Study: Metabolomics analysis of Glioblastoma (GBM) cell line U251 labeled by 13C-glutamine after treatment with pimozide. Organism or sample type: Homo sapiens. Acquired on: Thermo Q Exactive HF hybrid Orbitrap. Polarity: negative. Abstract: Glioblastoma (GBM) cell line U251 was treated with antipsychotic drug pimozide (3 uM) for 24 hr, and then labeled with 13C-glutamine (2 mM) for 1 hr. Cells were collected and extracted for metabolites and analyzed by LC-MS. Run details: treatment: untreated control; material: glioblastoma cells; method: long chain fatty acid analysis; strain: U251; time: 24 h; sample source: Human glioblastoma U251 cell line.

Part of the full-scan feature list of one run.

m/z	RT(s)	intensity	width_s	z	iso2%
269.005	1220	9.1e4	80	-	-
303.008	1220	8.3e4	81	-	-
356.999	1220	7.6e4	82	-	-
383.017	1220	7.5e4	81	-	-
335.015	1220	6.6e4	81	-	-
319.038	1220	6.4e4	77	-	-
324.993	1220	6.3e4	82	-	-
253.011	1220	6.2e4	80	-	-
248.999	1220	6.1e4	80	-	-
415.025	1220	5.6e4	8	-	-
266.990	1220	4.9e4	80	-	-
255.027	1220	1.0e5	68	-	-
401.005	1220	7.0e4	81	-	-
419.037	1220	6.7e4	81	-	-
207.006	1220	6.6e4	81	-	-
239.015	1220	5.9e4	80	-	-
283.021	1220	5.6e4	80	-	-
201.958	1220	1.2e5	10	-	-
293.177	1221	9.1e4	3	-	-
474.286	1221	9.0e4	3	-	-
710.317	1221	2.2e5	3	-	-
215.093	1221	1.5e5	4	1	-
696.302	1221	1.4e5	2	1	-
223.020	1221	1.2e5	72	-	-
273.135	1221	7.6e4	4	-	-
213.016	1221	6.7e4	48	-	-
255.088	1221	5.7e4	4	-	-
229.109	1221	4.9e4	4	-	-
186.114	1221	1.3e5	3	-	-
231.088	1221	5.7e4	4	-	-
265.148	1221	5.7e4	3	-	-
273.098	1221	5.7e4	4	-	-
201.077	1221	8.1e4	35	-	-
196.026	1221	3.2e5	4	1	-
473.283	1221	2.9e5	3	-	-
713.291	1221	2.3e5	2	1	-
686.273	1221	2.3e5	2	1	41
255.233	1221	1.8e5	72	1	-
283.265	1221	1.5e5	72	-	-
277.181	1221	1.2e5	72	-	-
744.557	1221	1.1e5	4	1	-
752.563	1221	9.2e4	3	1	-
333.018	1221	9.0e4	80	-	-
245.103	1221	8.6e4	3	-	-
259.119	1221	8.3e4	4	-	-
325.185	1221	8.3e4	3	1	-
257.104	1221	7.7e4	4	-	-
711.320	1221	7.4e4	3	-	-
794.573	1221	5.9e4	3	1	-
750.548	1221	5.3e4	3	-	-
241.108	1221	5.1e4	37	-	-
474.363	1221	1.0e5	2	1	-
186.999	1221	6.2e4	80	-	-
239.129	1221	5.5e4	69	-	-
191.014	1221	7.1e4	58	-	-
236.998	1222	6.3e4	80	-	-
251.014	1222	4.9e4	80	-	-
241.011	1222	2.4e5	80	-	-
336.992	1222	7.6e4	81	-	-
323.014	1222	2.0e5	81	-	-
305.024	1222	1.4e5	80	-	-
351.009	1222	1.1e5	81	-	-
257.005	1222	9.5e4	80	-	-
267.008	1222	7.0e4	81	-	-
273.017	1222	2.1e5	80	-	-
469.032	1222	7.5e4	81	-	-
287.033	1222	7.2e4	73	-	-
353.005	1222	6.9e4	81	-	-
433.015	1222	6.2e4	81	-	-
315.028	1222	6.0e4	69	-	-
271.020	1222	5.8e4	81	-	-
313.012	1222	5.5e4	81	-	-
259.001	1222	2.7e5	80	-	-
307.002	1222	1.0e5	81	-	-
286.996	1222	8.7e4	80	-	-
224.998	1222	8.6e4	80	-	-
321.018	1222	7.7e4	81	-	-
284.999	1222	7.5e4	81	-	-
254.990	1222	6.0e4	80	-	-
299.015	1222	6.0e4	80	-	-
365.027	1222	5.9e4	80	-	-
244.986	1223	1.0e5	80	-	-
206.989	1223	6.1e4	80	-	-
285.017	1223	5.0e4	81	-	-
326.989	1223	9.4e4	80	-	-
487.022	1223	7.8e4	81	-	-
483.008	1223	5.1e4	81	-	-
341.005	1223	1.9e5	81	-	-
180.990	1223	9.5e4	80	-	-
305.004	1223	6.9e4	81	-	-
287.014	1223	5.6e4	81	-	-
291.008	1223	2.7e5	80	-	-
276.992	1223	1.8e5	80	-	-
373.012	1223	1.7e5	81	-	-
391.001	1223	1.2e5	81	-	-
368.998	1223	8.0e4	80	-	-
288.992	1223	6.6e4	81	-	-
304.987	1223	5.8e4	81	-	-
188.999	1223	5.8e4	80	-	-
537.016	1223	5.5e4	82	-	-
334.996	1223	5.3e4	81	-	-
349.012	1223	5.1e4	81	-	-
664.311	1223	1.8e5	2	1	10
218.989	1223	1.0e5	80	-	-
271.002	1223	7.9e4	80	-	-
281.005	1223	6.9e4	81	-	-
331.002	1223	6.2e4	81	-	-
240.992	1223	5.9e4	81	-	-
451.042	1223	5.7e4	82	-	-
212.998	1223	5.6e4	80	-	-
230.988	1223	5.4e4	80	-	-
308.999	1223	2.1e5	81	-	-
339.009	1223	9.6e4	81	-	-
437.026	1223	9.3e4	81	-	-
274.996	1223	8.7e4	81	-	-
265.011	1223	5.3e4	80	-	-
279.008	1223	6.9e4	81	-	-
465.020	1223	5.6e4	80	-	-
385.012	1223	4.9e4	81	-	-
264.992	1224	9.7e4	81	-	-
298.996	1224	6.7e4	81	-	-
405.019	1224	1.2e5	81	-	-
194.989	1224	1.2e5	80	-	-
223.001	1224	8.5e4	81	-	-
233.005	1224	6.4e4	80	-	-
440.996	1224	6.1e4	80	-	-
294.983	1224	5.7e4	80	-	-
250.995	1224	8.2e4	81	-	-
228.991	1224	7.5e4	80	-	-
569.024	1224	5.3e4	82	-	-
268.986	1224	6.9e4	81	-	-
190.994	1224	5.3e4	80	-	-
300.992	1225	7.9e4	82	-	-
649.508	1226	6.5e4	4	1	-
253.083	1226	6.3e4	178	-	-
635.492	1226	5.4e4	3	1	-
659.557	1227	4.9e4	4	-	-
607.562	1227	2.2e5	3	1	-
599.530	1227	2.1e5	3	1	42
677.548	1227	1.7e5	4	1	12
681.489	1227	9.6e4	3	-	-
741.561	1227	5.6e4	5	-	-
709.553	1227	5.4e4	4	-	-
723.502	1227	8.6e4	4	1	-
653.586	1227	6.7e4	4	1	-
625.582	1228	1.2e5	4	-	-
682.492	1228	5.2e4	4	-	-
389.006	1229	5.3e4	81	-	-
239.060	1230	2.2e5	3	-	-
505.010	1230	6.4e4	81	-	-
313.079	1230	5.2e4	3	-	-
338.989	1230	4.9e4	82	-	-
409.406	1232	6.2e4	3	1	-
358.995	1234	1.2e5	81	-	-
625.508	1234	5.9e4	3	-	-
408.989	1236	5.1e4	43	-	-
651.522	1241	1.1e5	10	1	-
637.507	1241	9.3e4	8	1	21
748.390	1246	9.5e4	2	1	-
734.374	1246	5.9e4	2	1	-
549.525	1246	6.2e4	3	-	-
423.421	1253	1.7e5	2	1	-
677.541	1253	5.1e4	11	-	-
325.185	1256	6.0e4	3	1	-
196.026	1256	1.3e5	3	-	-
724.333	1256	6.4e4	2	1	-
739.351	1256	5.1e4	3	1	-
714.304	1256	9.4e4	2	1	42
767.489	1256	5.3e4	4	1	-
793.505	1256	8.2e4	3	1	26
741.322	1256	2.2e5	2	1	10
738.348	1256	1.5e5	3	-	-
743.488	1256	9.0e4	6	1	-
769.504	1256	4.9e4	5	1	-
692.343	1258	8.2e4	2	1	-
205.160	1307	5.3e4	20	-	-
255.233	1308	9.8e4	21	-	-
283.265	1308	6.6e4	15	-	-
738.348	1308	6.4e4	38	-	-
